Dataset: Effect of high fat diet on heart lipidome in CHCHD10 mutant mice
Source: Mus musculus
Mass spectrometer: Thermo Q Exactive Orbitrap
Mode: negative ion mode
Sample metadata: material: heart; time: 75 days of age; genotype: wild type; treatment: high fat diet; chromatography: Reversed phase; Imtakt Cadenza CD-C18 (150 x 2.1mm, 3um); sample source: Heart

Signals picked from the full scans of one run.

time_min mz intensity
14.28 918.5873 5.0e4
14.28 748.5128 4.9e4
14.30 734.4768 2.1e5
14.30 854.4973 1.6e5
14.30 1012.5461 1.5e5
14.30 1000.5044 1.1e5
14.30 1129.4766 4.8e4
14.31 1017.4941 7.7e4
14.31 922.4853 6.4e4
14.31 790.5025 5.2e4
14.33 1077.0439 6.4e4
14.35 632.4929 6.3e4
14.35 1130.4820 5.0e4
14.37 1010.4818 1.5e5
14.37 795.5166 1.3e5
14.37 915.4788 1.1e5
14.37 987.4775 1.1e5
14.37 1055.4632 6.9e4
14.39 993.4941 2.8e5
14.39 1009.4746 7.4e4
14.39 977.4769 6.7e4
14.39 1078.4686 5.3e4
14.39 1077.4554 4.8e4
14.41 1062.4866 5.6e4
14.41 745.5040 5.1e4
14.43 793.5030 4.0e5
14.43 942.4963 3.8e5
14.43 878.4969 1.4e5
14.43 895.4854 8.0e4
14.43 1165.7215 7.3e4
14.43 946.4835 5.2e4
14.47 736.4925 6.9e4
14.47 893.5357 5.9e4
14.49 941.4915 1.9e5
14.49 248.9217 6.2e4
14.49 1166.7269 5.1e4
14.51 968.5124 5.2e5
14.51 1019.5100 3.8e5
14.51 1036.4990 1.6e5
14.51 967.4962 1.2e5
14.51 1003.4951 1.1e5
14.51 1050.4402 6.3e4
14.51 1103.4697 6.0e4
14.51 983.4619 5.5e4
14.51 924.9887 5.3e4
14.51 220.8861 5.2e4
14.53 845.4706 1.3e5
14.53 916.5328 1.3e5
14.53 1081.4812 9.5e4
14.53 1104.4840 8.3e4
14.53 1035.4841 6.9e4
14.53 1024.4621 5.5e4
14.53 1288.7384 5.0e4
14.53 982.4509 5.0e4
14.53 1053.4937 5.0e4
14.55 1271.7482 1.9e5
14.55 1087.4968 1.5e5
14.55 821.5342 1.4e5
14.55 768.4978 1.3e5
14.55 819.5189 1.1e5
14.55 981.5072 7.1e4
14.55 890.4502 4.8e4
14.57 828.4808 3.2e5
14.57 1013.4930 1.5e5
14.59 896.4660 9.6e4
14.59 806.5353 6.6e4
14.61 909.5534 4.1e5
14.61 924.5771 1.5e5
14.61 1197.7491 1.5e5
14.61 842.5147 1.1e5
14.61 797.5355 7.7e4
14.61 892.5350 6.8e4
14.61 977.5394 6.4e4
14.67 446.3768 1.9e5
14.69 911.5578 7.7e4
14.71 804.4815 6.9e4
14.75 918.4983 1.2e5
14.77 836.5479 5.3e5
14.77 901.5080 3.2e5
14.77 748.5142 1.4e5
14.77 968.5642 8.4e4
14.77 969.4931 7.9e4
14.77 557.4575 5.7e4
14.79 904.5358 1.0e5
14.79 917.5688 5.3e4
14.79 817.5365 4.8e4
14.81 907.5358 6.1e4
14.83 1065.4942 5.0e4
14.83 832.5515 4.9e4
14.83 966.5355 4.9e4
14.85 1049.5104 9.6e4
14.85 1544.8678 5.0e4
14.86 935.5377 4.6e5
14.86 908.5189 2.4e5
14.86 934.5223 2.2e5
14.86 1054.5240 1.8e5
14.86 790.5399 1.7e5
14.86 1116.4939 9.2e4
14.86 976.5055 9.1e4
14.86 997.5081 8.2e4
14.86 1037.4933 8.1e4
14.86 212.6427 7.3e4
14.86 910.5146 7.0e4
14.86 1070.4976 6.0e4
14.86 991.6402 5.8e4
14.86 1122.5129 4.7e4
14.88 980.5189 2.5e5
14.88 1003.5255 2.1e5
14.88 830.4963 1.5e5
14.88 995.5065 1.3e5
14.88 1002.5097 1.3e5
14.88 970.5206 1.2e5
14.88 719.4879 1.2e5
14.88 1071.5121 1.0e5
14.88 998.4907 1.0e5
14.88 989.4920 6.8e4
14.88 1066.4808 6.4e4
14.88 964.5402 6.0e4
14.88 965.5267 5.3e4
14.90 902.5308 2.3e5
14.90 1048.5064 1.5e5
14.90 944.5108 1.1e5
14.94 927.5225 4.0e5
14.94 898.4856 5.3e4
14.94 720.4909 4.7e4
14.94 1012.4951 4.7e4
14.96 862.5597 2.1e5
14.96 961.5515 5.1e4
14.98 895.5340 1.1e5
14.98 945.5149 6.4e4
14.98 996.5107 5.5e4
15.00 1592.0697 2.1e5
15.02 944.5635 2.6e5
15.02 991.4782 1.3e5
15.02 710.4776 5.5e4
15.04 939.4732 2.1e5
15.04 938.4578 1.5e5
15.04 893.5691 1.1e5
15.04 808.5499 1.1e5
15.04 974.4521 1.0e5
15.04 934.4373 9.4e4
15.04 973.4426 9.1e4
15.04 933.4547 7.0e4
15.04 1012.5508 6.9e4
15.04 866.5477 5.9e4
15.06 526.4476 4.1e5
15.06 1574.0222 3.9e5
15.06 916.4664 3.2e5
15.06 884.4849 3.1e5
15.06 844.4668 2.9e5
15.06 849.5047 2.7e5
15.06 870.4698 2.4e5
15.06 984.4538 1.7e5
15.06 1596.0017 1.5e5
15.06 517.4229 8.7e4
15.06 931.4364 7.6e4
15.06 900.4893 7.5e4
15.06 650.9495 6.6e4
15.06 1002.4276 6.6e4
15.06 1041.4304 6.3e4
15.06 787.4512 5.7e4
15.06 473.2823 5.4e4
15.08 543.4381 4.2e5
15.08 516.4187 1.4e5
15.08 906.4670 1.3e5
15.08 892.5303 1.2e5
15.08 912.4543 1.1e5
15.08 1007.4601 9.0e4
15.08 1058.4593 8.2e4
15.08 887.4610 7.6e4
15.08 1006.4429 7.6e4
15.08 1052.4407 6.6e4
15.08 1001.4404 6.5e4
15.10 990.4698 2.3e5
15.10 765.5772 1.7e5
15.10 812.4858 9.5e4
15.10 764.5248 8.9e4
15.10 837.4922 7.4e4
15.10 1045.4224 7.0e4
15.10 992.4814 6.3e4
15.10 594.4349 6.2e4
15.10 975.4560 4.7e4
15.10 673.5268 4.7e4
15.12 786.4490 8.4e4
15.12 956.4616 7.5e4
15.12 778.5036 7.0e4
15.16 750.5404 1.1e5
15.16 834.5664 6.4e4
15.18 832.5143 2.8e5
15.18 758.4984 1.3e5
15.18 869.5286 6.9e4
15.20 795.5187 2.6e5
15.22 804.4807 1.9e5
15.24 1398.8108 1.6e5
15.24 821.4718 7.3e4
15.26 744.4983 4.8e4
15.27 1047.5110 5.4e4
15.29 900.5767 1.9e5
15.29 823.5510 8.6e4
15.29 812.5238 5.2e4
